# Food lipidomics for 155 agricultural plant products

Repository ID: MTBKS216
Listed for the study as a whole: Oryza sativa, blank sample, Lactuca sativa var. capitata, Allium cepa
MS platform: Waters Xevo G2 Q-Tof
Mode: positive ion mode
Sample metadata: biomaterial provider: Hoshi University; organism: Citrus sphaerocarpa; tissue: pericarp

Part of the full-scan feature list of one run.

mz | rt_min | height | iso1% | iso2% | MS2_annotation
823.6422 | 4.30 | 2.0e4 | 53 | 13 |
841.6598 | 4.30 | 1.7e4 | 55 | 18 |
858.6768 | 4.30 | 1.2e4 | 55 | - |
746.5664 | 4.30 | 1.1e4 | 42 | - |
840.6649 | 4.30 | 6.9e3 | - | - |
899.7119 | 4.30 | 2.4e3 | 78 | 25 |
882.6756 | 4.30 | 2.2e3 | - | - |
704.5265 | 4.30 | 2.0e3 | - | - |
579.5274 | 4.30 | 1.5e3 | - | - |
748.5811 | 4.34 | 7.1e3 | - | - |
690.5057 | 4.34 | 3.4e3 | 47 | - |
872.6935 | 4.34 | 3.2e3 | - | - |
838.6591 | 4.34 | 3.0e3 | - | - |
430.3783 | 4.37 | 7.1e4 | 43 | 9 |
429.3718 | 4.37 | 4.5e4 | - | - |
772.5816 | 4.41 | 5.0e4 | 48 | 12 | C43H82NO8P [M+H]+
730.5354 | 4.41 | 1.3e4 | - | - | PE 35:2, C40H76NO8P [M+H]+
734.5683 | 4.41 | 7.3e3 | - | - |
606.5091 | 4.44 | 1.9e3 | - | - |
847.6428 | 4.44 | 1.8e3 | - | - |
718.5349 | 4.47 | 1.7e4 | 49 | - | PE 34:1, C39H76NO8P [M+H]+
798.6005 | 4.47 | 1.1e4 | 46 | - |
760.5809 | 4.50 | 9.1e4 | 49 | 14 | PC 34:1, C42H82NO8P [M+H]+
837.6569 | 4.50 | 4.0e3 | - | - |
956.5593 | 4.50 | 3.9e3 | - | - |
908.6933 | 4.50 | 2.2e3 | 48 | - |
886.7091 | 4.52 | 1.3e4 | - | - |
982.5783 | 4.52 | 2.7e3 | - | - |
853.6843 | 4.52 | 2.7e3 | 56 | - |
888.7106 | 4.52 | 2.4e3 | - | - |
873.6637 | 4.52 | 1.9e3 | - | - |
914.7434 | 4.52 | 1.5e3 | - | - |
674.5691 | 4.55 | 2.2e3 | - | - |
690.4981 | 4.55 | 1.8e3 | - | - |
673.5437 | 4.55 | 1.6e3 | - | - |
632.5227 | 4.58 | 4.6e4 | 44 | - | C39H70NO5+
853.6719 | 4.60 | 1.9e3 | - | - |
744.5497 | 4.62 | 1.6e4 | 46 | - |
912.7237 | 4.62 | 2.8e3 | - | - |
786.5964 | 4.65 | 6.1e4 | 52 | 15 | PC 36:2, C44H84NO8P [M+H]+
910.7068 | 4.65 | 5.6e3 | 42 | - |
891.6660 | 4.66 | 2.0e3 | 73 | - |
537.5324 | 4.69 | 1.6e4 | 39 | 7 |
851.6719 | 4.69 | 1.4e4 | 50 | - |
869.6842 | 4.69 | 9.9e3 | 55 | 17 |
887.7104 | 4.69 | 6.8e3 | - | - |
868.6962 | 4.69 | 4.0e3 | - | - |
842.5829 | 4.69 | 2.9e3 | 46 | - |
928.7429 | 4.69 | 2.8e3 | 42 | - |
927.7351 | 4.69 | 1.9e3 | - | - |
1541.2395 | 4.69 | 1.6e3 | - | - |
774.5949 | 4.71 | 7.7e3 | 45 | - |
654.5429 | 4.71 | 3.9e3 | 47 | 24 |
1542.2266 | 4.71 | 2.6e3 | - | - |
958.5755 | 4.72 | 5.5e3 | 59 | 20 |
900.7186 | 4.72 | 3.8e3 | 70 | 24 |
936.7250 | 4.72 | 1.8e3 | - | - |
291.2312 | 4.73 | 1.2e4 | 20 | - |
776.6075 | 4.73 | 5.3e3 | 40 | - |
900.7282 | 4.73 | 3.0e3 | - | - |
713.5746 | 4.73 | 1.5e3 | - | - |
866.6923 | 4.75 | 3.5e3 | 50 | - |
490.4228 | 4.75 | 3.2e3 | - | - |
637.5171 | 4.77 | 8.9e3 | 44 | - |
625.5143 | 4.77 | 8.7e3 | 45 | 14 |
473.3953 | 4.77 | 3.0e3 | 29 | - |
877.6838 | 4.77 | 2.5e3 | 55 | - |
715.5910 | 4.77 | 1.8e3 | - | - |
608.5213 | 4.78 | 6.4e4 | 41 | 9 |
565.4599 | 4.78 | 3.1e3 | - | - |
672.5498 | 4.78 | 2.6e3 | - | - |
335.2586 | 4.78 | 2.1e3 | - | - |
877.6949 | 4.78 | 1.9e3 | 71 | - |
770.5590 | 4.78 | 1.7e3 | 43 | - |
437.3409 | 4.78 | 1.5e3 | - | - |
591.4943 | 4.80 | 1.1e4 | - | - |
650.5629 | 4.80 | 3.2e3 | - | - |
613.4757 | 4.80 | 2.8e3 | - | - |
313.2736 | 4.80 | 2.4e3 | - | - |
622.5407 | 4.80 | 2.1e3 | 35 | - |
770.5725 | 4.80 | 2.0e3 | 37 | - |
895.7027 | 4.80 | 1.8e3 | - | - |
984.5865 | 4.80 | 1.5e3 | 59 | - |
816.6514 | 4.82 | 1.4e4 | 56 | 14 | C46H89NO10 [M+H]+
649.5521 | 4.82 | 1.6e3 | - | - |
654.6049 | 4.82 | 1.5e3 | - | - |
634.5378 | 4.85 | 4.9e4 | 44 | - |
617.5111 | 4.85 | 5.4e3 | 30 | 9 |
875.6735 | 4.85 | 3.5e3 | 48 | - |
893.6907 | 4.85 | 3.3e3 | 43 | - |
676.5795 | 4.85 | 3.1e3 | 36 | - |
759.5673 | 4.85 | 2.2e3 | - | - |
675.5632 | 4.85 | 1.6e3 | - | - |
911.7022 | 4.85 | 1.5e3 | - | - |
596.5182 | 4.86 | 2.1e3 | - | - |
648.5571 | 4.86 | 1.5e3 | - | - |
635.5401 | 4.87 | 1.6e4 | - | - |
812.6100 | 4.87 | 4.3e3 | 65 | - |
924.7291 | 4.87 | 1.7e3 | 65 | - |
800.6160 | 4.90 | 4.4e3 | 50 | 15 |
883.7005 | 4.90 | 2.9e3 | 44 | - |
865.6900 | 4.92 | 4.1e3 | - | - |
882.7212 | 4.92 | 2.1e3 | - | - |
879.7052 | 4.93 | 3.1e4 | 62 | - |
914.7426 | 4.93 | 2.6e4 | 64 | 26 |
896.7321 | 4.93 | 1.2e4 | - | - |
882.7139 | 4.93 | 1.7e3 | - | - |
584.5241 | 4.93 | 1.5e3 | - | - |
844.6045 | 4.95 | 4.5e3 | 52 | - |
651.5357 | 4.95 | 1.8e3 | - | - |
293.2468 | 4.97 | 4.5e3 | - | - |
919.7093 | 4.97 | 1.6e3 | - | - |
788.6137 | 4.98 | 8.5e3 | 53 | 28 |
926.7417 | 4.98 | 1.8e3 | 86 | - |
905.7211 | 5.00 | 8.2e3 | 66 | 26 |
922.7528 | 5.00 | 2.7e3 | - | - |
923.7408 | 5.01 | 2.9e3 | - | - |
622.5377 | 5.03 | 6.1e3 | 38 | - |
831.6758 | 5.03 | 4.1e3 | - | - |
784.5847 | 5.03 | 2.7e3 | - | - |
639.5316 | 5.03 | 1.8e3 | - | - |
610.5381 | 5.06 | 7.4e4 | 42 | 9 | DG 34:2, C37H68O5 [M+NH4]+
663.4516 | 5.06 | 2.8e4 | 44 | 16 | Tris(2,4-di-tert-butylphenyl)phosphate, C42H63O4P [M+H]+
680.4783 | 5.06 | 7.0e3 | - | - |
721.5038 | 5.06 | 4.4e3 | - | - |
722.5143 | 5.06 | 4.4e3 | - | - |
652.5828 | 5.06 | 4.2e3 | - | - |
772.5803 | 5.06 | 3.6e3 | 51 | - |
889.6978 | 5.06 | 1.7e3 | - | - |
575.5006 | 5.09 | 6.8e3 | 40 | 8 |
897.7222 | 5.12 | 2.9e4 | 51 | 18 |
881.7095 | 5.12 | 7.8e3 | - | - |
956.7802 | 5.12 | 6.3e3 | 50 | - |
756.5613 | 5.12 | 1.9e3 | - | - |
690.5089 | 5.12 | 1.5e3 | - | - |
900.7174 | 5.12 | 1.5e3 | - | - |
565.5652 | 5.16 | 1.4e4 | 44 | - |
637.5570 | 5.16 | 9.4e3 | - | - |
814.6284 | 5.16 | 3.4e3 | 58 | - |
894.7247 | 5.19 | 6.6e3 | 35 | - |
922.7418 | 5.19 | 2.6e3 | - | - |
593.4938 | 5.19 | 2.2e3 | 52 | - |
885.5510 | 5.20 | 1.2e4 | 64 | 25 |
940.7605 | 5.20 | 1.0e4 | 66 | - |
923.7387 | 5.20 | 5.5e3 | 52 | 22 |
742.6055 | 5.21 | 5.9e3 | - | - |
682.5748 | 5.21 | 4.0e3 | - | - |
814.6372 | 5.21 | 3.0e3 | - | - |
923.7173 | 5.21 | 2.5e3 | - | - |
741.6123 | 5.21 | 2.2e3 | - | - |
858.6229 | 5.22 | 1.9e3 | - | - |
815.6391 | 5.23 | 2.2e3 | - | - |
665.5485 | 5.24 | 8.9e3 | 58 | 12 |
683.5808 | 5.24 | 2.2e3 | - | - |
291.2319 | 5.24 | 1.6e3 | - | - |
742.6186 | 5.25 | 4.9e3 | - | - |
698.6287 | 5.26 | 6.9e3 | 46 | - |
700.5851 | 5.26 | 2.4e3 | 60 | - |
844.6850 | 5.28 | 3.1e4 | 53 | 16 | C48H93NO10 [M+H]+
653.5496 | 5.28 | 1.1e4 | 53 | - |
798.6013 | 5.28 | 4.6e3 | 67 | - |
866.6662 | 5.28 | 1.5e3 | 70 | 31 |
656.5623 | 5.30 | 1.7e3 | - | - |
938.7512 | 5.30 | 1.5e3 | 47 | - |
624.5547 | 5.31 | 9.2e3 | 36 | 7 |
786.6020 | 5.31 | 3.3e3 | - | - |
639.5336 | 5.31 | 2.9e3 | - | - |
903.7022 | 5.31 | 1.5e3 | 83 | - |
625.5581 | 5.32 | 3.4e3 | - | - |
893.7204 | 5.34 | 1.2e4 | 61 | 18 |
928.7586 | 5.34 | 1.1e4 | 55 | 22 |
911.7371 | 5.34 | 9.4e3 | 58 | 19 |
910.7471 | 5.34 | 4.1e3 | - | - |
969.7819 | 5.34 | 2.8e3 | - | - |
970.7976 | 5.35 | 3.0e3 | 52 | - |
956.7833 | 5.35 | 1.6e3 | 42 | 19 |
942.7736 | 5.37 | 1.6e4 | 61 | 19 |
924.7585 | 5.37 | 6.0e3 | - | - |
984.8150 | 5.37 | 3.6e3 | 43 | - |
907.7359 | 5.39 | 1.5e4 | 58 | 18 |
612.5543 | 5.39 | 1.1e4 | 38 | 10 |
983.8143 | 5.39 | 1.7e3 | - | - |
828.6885 | 5.41 | 3.5e3 | 55 | - |
826.6700 | 5.43 | 1.5e3 | - | - |
668.6152 | 5.44 | 3.5e3 | 36 | 9 |
700.6387 | 5.45 | 3.2e3 | 53 | - |
545.5059 | 5.47 | 1.6e5 | 45 | 10 |
669.4132 | 5.47 | 1.1e4 | 41 | 100 |
285.2569 | 5.47 | 6.4e3 | 25 | - |
463.4279 | 5.47 | 5.0e3 | - | - |
580.5439 | 5.47 | 3.1e3 | - | - |
205.1954 | 5.47 | 2.7e3 | - | - |
353.3192 | 5.47 | 2.7e3 | 30 | - |
217.1953 | 5.47 | 2.7e3 | - | - |
608.5727 | 5.47 | 2.4e3 | 47 | - |
325.2875 | 5.47 | 2.3e3 | - | - |
872.6337 | 5.47 | 2.2e3 | - | - |
299.2718 | 5.47 | 2.2e3 | - | - |
191.1808 | 5.47 | 2.1e3 | - | - |
243.2116 | 5.47 | 1.9e3 | - | - |
